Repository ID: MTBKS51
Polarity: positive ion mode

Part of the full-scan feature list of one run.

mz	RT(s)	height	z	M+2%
407.343	984	5.7e1	-	-
442.436	984	4.4e1	-	-
708.703	984	3.9e1	-	-
556.452	985	1.6e2	-	-
670.583	985	1.5e2	-	-
441.361	985	1.4e2	-	-
490.428	985	1.4e2	-	-
712.616	985	9.8e1	-	-
582.488	985	8.4e1	-	-
446.350	985	7.4e1	-	-
685.522	985	5.8e1	-	-
853.563	985	5.7e1	-	-
313.237	985	5.5e1	-	-
703.686	985	5.5e1	-	-
846.636	985	5.2e1	1	-
612.529	985	1.4e2	-	-
837.587	985	1.4e2	1	-
678.674	985	1.1e2	-	-
609.614	985	9.6e1	-	-
448.386	985	8.9e1	-	-
554.446	985	8.1e1	-	-
471.369	985	7.8e1	-	-
702.683	985	7.0e1	-	-
354.293	985	6.5e1	-	-
760.582	985	5.1e1	-	-
626.654	985	4.1e1	-	-
642.575	986	1.6e2	-	-
445.327	986	1.5e2	-	-
619.584	986	1.5e2	-	-
676.652	986	1.2e2	-	-
690.659	986	1.2e2	-	-
502.425	986	1.0e2	-	-
697.594	986	8.3e1	-	-
623.623	986	8.0e1	-	-
730.467	986	7.6e1	-	-
429.313	986	6.6e1	-	-
392.307	986	5.8e1	-	-
626.541	986	1.2e2	-	-
527.430	986	1.1e2	-	-
423.354	986	1.1e2	-	-
513.419	986	1.1e2	-	-
652.653	986	1.0e2	-	-
671.574	986	9.8e1	-	-
569.464	986	8.4e1	-	-
419.339	986	7.3e1	-	-
540.438	986	6.8e1	-	-
616.450	986	6.5e1	-	-
336.303	986	6.5e1	-	-
803.627	986	5.0e1	-	-
140.999	986	4.1e1	-	-
662.633	987	1.5e2	-	-
603.563	987	1.1e2	-	-
459.359	987	1.1e2	-	-
802.614	987	8.5e1	-	-
371.278	987	7.1e1	-	-
381.322	987	7.0e1	-	-
394.346	987	6.7e1	-	-
706.694	987	6.5e1	-	-
739.617	987	6.0e1	-	-
353.294	987	4.6e1	-	-
195.127	987	3.5e1	-	-
396.338	987	1.5e2	-	-
530.461	987	1.3e2	-	-
452.404	987	1.2e2	-	-
597.513	987	1.0e2	-	-
794.573	987	9.5e1	-	-
555.458	987	8.9e1	-	-
659.518	987	8.3e1	-	-
623.516	987	7.0e1	-	-
809.532	987	6.6e1	-	-
625.645	987	6.6e1	-	-
499.501	987	5.5e1	-	-
749.539	988	1.6e2	-	-
645.561	988	1.3e2	-	-
511.497	988	1.2e2	-	-
585.499	988	1.2e2	-	-
569.574	988	1.2e2	-	-
473.373	988	1.0e2	-	-
750.554	988	1.0e2	-	-
690.672	988	1.0e2	-	-
422.372	988	9.4e1	-	-
647.618	988	9.0e1	-	-
758.592	988	8.8e1	-	-
747.571	988	7.2e1	-	-
924.258	988	5.6e1	-	-
673.534	988	5.5e1	-	-
412.386	988	4.6e1	-	-
589.532	988	1.5e2	-	-
539.522	988	1.4e2	-	-
545.458	988	1.3e2	-	-
621.598	988	1.3e2	-	-
640.570	988	1.2e2	-	-
698.614	988	1.2e2	-	-
465.412	988	1.1e2	-	-
516.445	988	1.1e2	-	-
397.341	988	8.3e1	-	-
433.351	988	8.2e1	-	-
335.282	989	1.2e2	-	-
569.583	989	1.0e2	-	-
649.638	989	8.5e1	-	-
716.553	989	6.5e1	-	-
313.242	989	5.9e1	-	-
791.578	989	5.6e1	-	-
926.262	989	4.9e1	-	-
927.250	989	4.3e1	-	-
455.392	989	1.4e2	-	-
654.599	989	1.3e2	-	-
449.384	989	1.2e2	-	-
714.572	989	1.0e2	-	-
740.646	989	8.7e1	-	-
644.483	989	7.3e1	-	-
610.615	990	1.5e2	-	-
424.375	990	1.4e2	-	-
575.518	990	1.4e2	-	-
466.427	990	1.3e2	-	-
684.602	990	1.3e2	-	-
450.395	990	1.2e2	-	-
619.432	990	6.3e1	-	-
513.518	990	6.2e1	-	-
533.362	990	6.0e1	-	-
679.681	990	5.2e1	-	-
639.656	990	5.1e1	-	-
378.312	990	3.6e1	-	-
531.445	990	1.6e2	-	-
721.483	990	6.9e1	-	-
352.297	990	6.6e1	-	-
597.617	990	6.4e1	-	-
354.292	990	6.2e1	-	-
706.710	990	5.3e1	-	-
398.364	990	4.5e1	-	-
505.437	991	1.3e2	-	-
479.432	991	1.2e2	-	-
380.321	991	9.7e1	-	-
692.690	991	9.6e1	-	-
497.480	991	9.4e1	-	-
726.620	991	9.2e1	-	-
501.406	991	8.6e1	-	-
458.369	991	5.4e1	-	-
593.573	991	1.6e2	-	-
598.523	991	1.3e2	-	-
513.413	991	1.1e2	-	-
583.594	991	1.0e2	-	-
675.549	991	7.2e1	-	-
754.661	991	6.6e1	-	-
702.683	991	6.5e1	-	-
402.293	991	5.6e1	-	-
718.702	991	5.3e1	-	-
499.509	991	4.4e1	-	-
557.460	992	1.5e2	-	-
584.501	992	1.4e2	-	-
671.562	992	1.2e2	-	-
102.087	992	8.1e1	-	-
394.340	992	7.0e1	-	-
677.462	992	6.7e1	-	-
407.336	992	6.6e1	-	-
716.683	992	6.5e1	-	-
355.294	992	5.7e1	-	-
412.381	992	5.2e1	-	-
413.277	992	4.4e1	-	-
477.407	992	1.2e2	-	-
498.497	992	1.1e2	-	-
735.451	992	9.8e1	-	-
687.556	992	8.2e1	-	-
421.355	992	7.3e1	-	-
654.202	992	4.5e1	-	-
785.628	992	3.9e1	-	-
644.603	993	1.5e2	-	-
661.488	993	1.4e2	-	-
491.427	993	1.2e2	-	-
627.534	993	1.2e2	-	-
655.563	993	1.1e2	-	-
499.399	993	9.8e1	-	-
703.548	993	9.5e1	-	-
488.407	993	8.9e1	-	-
626.201	993	8.6e1	-	-
553.438	993	6.7e1	-	-
429.319	993	6.7e1	-	-
625.646	993	5.6e1	-	-
365.289	993	5.4e1	-	-
920.708	993	4.0e1	-	-
624.626	993	1.4e2	-	-
614.181	993	1.3e2	1	-
625.201	993	1.3e2	-	-
449.377	993	1.2e2	-	-
609.605	993	1.0e2	-	-
685.583	993	9.6e1	-	-
611.622	993	8.1e1	-	-
768.664	993	7.0e1	-	-
471.362	993	6.9e1	-	-
627.193	993	4.0e1	-	-
601.508	994	1.5e2	-	-
617.475	994	1.3e2	-	-
652.658	994	1.3e2	-	-
672.632	994	9.5e1	-	-
681.602	994	8.6e1	-	-
697.586	994	7.3e1	-	-
369.319	994	6.2e1	-	-
409.351	994	5.6e1	-	-
345.249	994	5.0e1	-	-
642.574	994	1.6e2	-	-
